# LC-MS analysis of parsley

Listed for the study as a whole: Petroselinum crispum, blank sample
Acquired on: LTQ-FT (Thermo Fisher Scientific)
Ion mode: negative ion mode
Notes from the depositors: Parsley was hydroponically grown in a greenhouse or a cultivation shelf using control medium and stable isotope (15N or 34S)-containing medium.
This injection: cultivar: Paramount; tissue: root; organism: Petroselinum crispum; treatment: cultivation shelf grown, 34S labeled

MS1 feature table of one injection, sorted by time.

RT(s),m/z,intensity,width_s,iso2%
663,434.802,1.5e4,12,-
663,684.670,1.2e4,26,-
665,640.679,7.6e4,12,-
665,724.640,6.3e4,10,-
665,808.602,5.7e4,10,-
665,708.666,5.1e4,12,-
665,860.616,4.4e4,8,-
665,692.692,4.4e4,14,-
665,876.590,4.4e4,10,-
665,892.564,3.7e4,12,-
665,776.654,3.7e4,10,-
665,1044.513,3.5e4,8,-
665,976.525,3.3e4,8,-
665,960.551,3.3e4,10,-
665,710.664,3.2e4,10,-
665,810.600,3.2e4,10,-
665,726.638,3.1e4,10,-
665,944.578,3.0e4,10,-
665,962.549,2.9e4,8,-
665,894.562,2.8e4,10,-
665,878.588,2.8e4,12,-
665,626.703,2.6e4,10,-
665,1112.501,2.2e4,10,-
665,1214.435,2.0e4,8,-
665,694.690,1.9e4,12,-
666,333.059,4.8e4,10,-
666,364.869,4.4e4,16,-
666,584.943,2.9e4,8,-
666,1128.479,2.2e4,18,-
666,904.678,2.0e4,10,-
666,1198.462,1.8e4,8,-
666,500.845,1.8e4,12,-
666,450.829,1.7e4,8,-
666,517.594,1.4e4,23,-
668,600.780,7.4e4,14,-
668,936.625,5.4e4,10,-
668,1036.562,4.6e4,10,-
668,594.868,4.1e4,10,-
668,602.778,3.5e4,14,-
668,280.908,3.2e4,18,-
668,1004.612,3.1e4,10,-
668,752.866,3.1e4,8,-
668,751.682,2.2e4,12,-
668,518.817,2.2e4,10,-
668,678.828,1.8e4,8,-
668,919.605,1.7e4,14,-
668,1056.532,1.7e4,10,-
668,366.868,1.6e4,8,-
668,652.794,1.3e4,12,-
670,852.664,7.7e4,14,73
670,768.702,7.3e4,14,-
670,516.819,6.6e4,14,-
670,702.712,6.4e4,12,-
670,618.751,5.5e4,14,-
670,970.571,5.3e4,12,-
670,1020.587,5.0e4,14,-
670,603.003,4.9e4,8,-
670,212.920,4.9e4,20,-
670,382.842,4.7e4,16,-
670,1052.536,4.7e4,12,-
670,938.623,4.7e4,14,-
670,534.790,4.6e4,14,-
670,770.700,4.5e4,14,-
670,1038.561,4.4e4,12,-
670,686.738,4.4e4,14,-
670,510.906,4.4e4,10,-
670,1022.585,3.7e4,10,-
670,668.766,3.6e4,14,-
670,432.857,3.5e4,16,-
670,584.805,3.5e4,10,-
670,1122.522,3.5e4,8,-
670,920.652,3.4e4,12,-
670,298.880,3.2e4,14,-
670,836.690,3.2e4,14,-
670,720.685,3.1e4,8,-
670,884.707,3.1e4,10,-
670,1106.547,2.8e4,10,-
670,838.688,2.7e4,10,-
670,1104.549,2.7e4,10,-
670,792.663,2.5e4,10,-
670,804.646,2.3e4,10,-
670,708.701,2.2e4,10,-
670,426.945,2.1e4,14,-
670,872.634,2.0e4,14,-
670,736.752,1.7e4,8,-
670,820.667,1.6e4,12,-
670,517.843,1.6e4,25,-
670,963.545,1.6e4,14,-
670,368.491,1.5e4,16,-
672,466.803,7.0e4,16,-
672,968.573,6.7e4,14,-
672,1054.533,5.2e4,12,-
672,752.728,4.0e4,12,-
672,690.913,3.9e4,10,-
672,552.746,3.8e4,37,-
672,614.148,3.8e4,16,-
672,686.964,3.4e4,8,-
672,348.896,3.3e4,14,-
672,1120.523,3.0e4,10,-
672,1136.496,2.6e4,8,-
